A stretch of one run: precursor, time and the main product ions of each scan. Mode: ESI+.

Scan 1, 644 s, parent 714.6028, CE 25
573.486 100
301.235 96
337.270 84
184.071 71
320.168 68
95.086 67
173.150 67
546.749 67
287.879 66
527.644 63
301.203 60

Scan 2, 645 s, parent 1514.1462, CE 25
184.073 100
762.599 27

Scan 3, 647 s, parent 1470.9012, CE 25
204.086 100
264.268 43
186.076 37
618.617 29
126.055 14
290.086 13
366.138 12
144.065 11
138.055 10
780.669 8
600.607 8
168.065 6
282.278 5
308.096 5
1145.801 4

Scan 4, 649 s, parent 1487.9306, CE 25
204.086 100
184.073 37
264.268 33
186.076 33
618.617 29
366.138 15
126.055 14
290.086 12
780.673 9
144.065 8
138.054 7
1145.792 6
301.230 6
600.605 6
308.096 5
168.065 5

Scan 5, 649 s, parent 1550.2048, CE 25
184.073 100
788.614 11
762.599 11
1550.210 5

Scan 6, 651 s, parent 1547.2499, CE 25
184.073 100
788.615 10

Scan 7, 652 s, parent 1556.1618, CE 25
184.073 100
789.619 14
788.615 14
185.076 7

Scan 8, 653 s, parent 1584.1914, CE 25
184.073 100
788.615 25

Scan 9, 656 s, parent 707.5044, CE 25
184.073 100
707.497 66
301.229 54
309.146 35
336.175 20
327.161 19
95.086 19
308.141 18
533.061 16

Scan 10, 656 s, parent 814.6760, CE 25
184.073 100
185.076 7
186.077 5
86.097 4

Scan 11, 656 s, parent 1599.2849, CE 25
184.073 100
788.615 8
811.671 4

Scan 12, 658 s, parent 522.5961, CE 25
522.596 100
284.294 3
184.073 1
266.282 1

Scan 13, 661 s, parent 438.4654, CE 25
438.466 100
239.148 4
89.060 3
133.086 3
177.112 1
155.011 1
174.021 1

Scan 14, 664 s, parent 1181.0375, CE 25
588.530 100
615.494 31

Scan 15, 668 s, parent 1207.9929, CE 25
588.531 100
589.535 88
642.514 39
641.510 37
615.494 19
601.508 7
600.505 7
602.513 4

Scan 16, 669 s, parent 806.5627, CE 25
184.073 100
575.502 13
806.561 4
86.097 4

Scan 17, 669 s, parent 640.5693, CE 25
356.351 100
311.293 86
605.530 29
340.286 24
384.382 22
341.293 22
339.280 19
342.298 16
283.262 16
578.585 14
338.275 10
160.148 7
343.299 6
374.360 5

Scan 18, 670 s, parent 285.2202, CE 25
121.101 100
285.220 81
93.070 71
145.101 7
79.054 4

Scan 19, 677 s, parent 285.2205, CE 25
121.101 100
285.220 86
93.070 75
193.159 8
145.101 7
199.148 5
123.080 5
79.055 5
91.054 4

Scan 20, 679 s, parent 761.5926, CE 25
184.073 100
185.076 11
761.586 6

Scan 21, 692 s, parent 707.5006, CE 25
707.501 100
184.072 30
88.112 17
301.214 15
185.076 9
301.247 8
386.278 8
674.281 8
270.184 8
206.780 7
166.833 6

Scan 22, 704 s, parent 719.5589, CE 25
719.557 100
184.073 16
88.112 3
79.948 3
383.291 2
185.077 2
337.273 2
578.523 2
359.256 2
439.319 1
179.880 1
79.954 1
417.336 1

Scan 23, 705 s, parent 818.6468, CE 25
818.647 100
184.073 28
90.958 3
185.077 3
86.097 1

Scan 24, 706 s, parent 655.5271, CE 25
655.535 100
359.254 2
337.274 2
163.874 2
353.303 1
95.086 1
163.890 1
637.587 1
303.230 1
375.287 1
301.234 1
81.070 1
163.903 1
83.086 1
97.101 1
135.117 1
311.296 1

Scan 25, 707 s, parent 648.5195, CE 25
333.169 100
305.137 37
264.267 7
300.288 5
630.612 4
333.214 4

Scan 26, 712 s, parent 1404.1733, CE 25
777.595 100
836.668 98
776.592 87
653.603 81
835.664 79
652.599 78
86.097 21
146.982 11

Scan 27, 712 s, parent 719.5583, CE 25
184.073 100
719.560 41
578.522 29
185.077 14
316.742 7
495.407 5
114.081 5

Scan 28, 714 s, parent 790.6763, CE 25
184.073 100
185.076 8
186.077 6

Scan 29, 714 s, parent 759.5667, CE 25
184.073 100
185.076 12
299.061 9
300.061 5
759.571 5
359.028 4
86.097 4

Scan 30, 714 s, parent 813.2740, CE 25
184.073 100

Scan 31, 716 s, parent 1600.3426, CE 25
184.073 100
787.668 4
813.683 4

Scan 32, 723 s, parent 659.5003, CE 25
659.495 100
301.240 78
313.274 62
314.277 52
621.671 24
337.270 24
81.071 22
422.267 21
204.853 20
338.279 19
425.372 18

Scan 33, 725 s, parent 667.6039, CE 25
383.254 100
327.228 84
341.304 83
166.873 46
166.892 24
363.287 21

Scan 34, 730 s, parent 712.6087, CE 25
577.518 100
421.330 33
395.315 30
644.530 12
95.086 5
439.340 5
265.252 5
83.050 5
81.070 5
109.101 4
339.289 4
313.273 4

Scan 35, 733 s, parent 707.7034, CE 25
88.112 100
264.267 6

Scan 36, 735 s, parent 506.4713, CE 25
506.470 100
126.612 1

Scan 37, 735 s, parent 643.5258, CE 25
643.524 100
359.255 2
337.273 1
160.873 1
341.303 1
160.889 1
301.239 1
303.229 1

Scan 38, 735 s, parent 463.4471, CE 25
463.447 100
115.857 1
407.384 1
115.867 1

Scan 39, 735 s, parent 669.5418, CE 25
669.537 100
359.254 1
337.272 1
367.317 1
389.300 1

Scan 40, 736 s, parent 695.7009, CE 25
102.128 100
264.268 4

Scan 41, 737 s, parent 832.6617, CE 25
832.661 100
184.073 2
208.155 1
208.180 1

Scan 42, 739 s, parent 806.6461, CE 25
806.646 100
184.073 47
86.097 2

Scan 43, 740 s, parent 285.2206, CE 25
285.219 100
121.101 99
93.070 67
145.100 6
95.085 6
81.070 5
199.147 5
79.054 5
109.101 4

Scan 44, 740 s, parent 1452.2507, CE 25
806.646 100

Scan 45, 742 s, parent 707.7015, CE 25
88.112 100
262.252 6

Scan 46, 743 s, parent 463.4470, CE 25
463.447 100
115.857 1
407.387 1
115.867 1
301.221 1

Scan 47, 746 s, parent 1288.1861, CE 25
668.594 100
642.578 47

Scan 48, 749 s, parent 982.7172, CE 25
982.715 100
102.128 2
684.354 2
88.113 2
305.981 1
116.053 1
81.070 1
820.659 1
123.118 1
85.102 1
95.085 1
543.350 1
119.086 1
184.075 1
128.011 1
387.028 1

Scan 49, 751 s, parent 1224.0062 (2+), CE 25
823.664 100
824.668 96
764.591 90
765.595 73
640.600 62
641.603 45
825.671 29
766.598 20
86.097 20
642.606 10
146.981 8
1625.353 6
1626.347 5

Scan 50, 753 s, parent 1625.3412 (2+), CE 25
823.664 100
824.667 83
764.591 70
765.594 54
640.600 37
641.602 24
1625.344 20
86.097 13
825.671 6
198.089 4
766.596 4

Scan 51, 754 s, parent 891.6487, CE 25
764.591 100
640.599 90
823.664 90
86.097 13
146.981 8

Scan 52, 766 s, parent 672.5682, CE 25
672.578 100
89.060 12
387.288 11
133.086 9
202.921 4
311.237 4
95.086 4
164.172 4
88.113 4
301.223 4
119.086 4
177.111 4
375.744 4
418.437 3
104.131 3
445.295 3
150.186 3
101.967 3

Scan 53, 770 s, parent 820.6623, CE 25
820.661 100
205.155 1
184.073 1
205.180 1

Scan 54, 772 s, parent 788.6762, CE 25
184.073 100
185.076 8

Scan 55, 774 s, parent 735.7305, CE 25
102.128 100
184.073 47
594.589 10
185.076 7

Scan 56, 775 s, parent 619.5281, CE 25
619.524 100
264.267 20
265.271 16
263.256 5
282.277 3
601.610 3
262.252 3
283.282 2
252.267 2
85.102 2
251.255 2
253.271 1
250.252 1
154.874 1
281.265 1

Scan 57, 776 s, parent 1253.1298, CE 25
656.593 100

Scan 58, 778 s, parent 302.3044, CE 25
302.304 100
284.293 1

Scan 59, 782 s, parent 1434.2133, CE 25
779.610 100
838.682 96
837.679 83
778.606 81
654.615 66
655.618 64
86.097 18
146.981 13
184.073 8
301.241 5
779.447 4

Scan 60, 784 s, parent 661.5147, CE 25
661.507 100
197.080 48
340.291 42
198.085 33
95.086 33
339.288 27
265.271 25
81.070 25
262.251 25
264.269 20
313.272 19
263.256 18
107.086 17
258.130 17
314.276 17
605.621 15
271.162 15
623.533 14
121.100 14
97.102 13
581.354 13
109.101 13

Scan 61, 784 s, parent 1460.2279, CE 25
778.606 100
837.679 99
654.615 84
86.097 12
146.981 7

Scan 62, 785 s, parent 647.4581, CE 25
647.454 100
441.291 10
347.176 5
591.396 3
385.228 2
291.113 1
147.116 1
161.856 1
189.163 1
403.238 1
161.873 1
197.080 1

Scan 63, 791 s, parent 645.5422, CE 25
645.536 100
197.081 3
341.304 2
339.286 2
361.268 1
287.235 1
301.220 1
419.045 1
269.224 1
203.178 1
230.083 1

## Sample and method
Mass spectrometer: Thermo Q Exactive Plus Orbitrap
Method: positive mode, reversed phase C18
Run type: pooled QC
Sample: material: Liver; chromatography: Reversed phase; ACQUITY UPLC CSH C18 (100 x 2.1mm,1.7um)
Dataset: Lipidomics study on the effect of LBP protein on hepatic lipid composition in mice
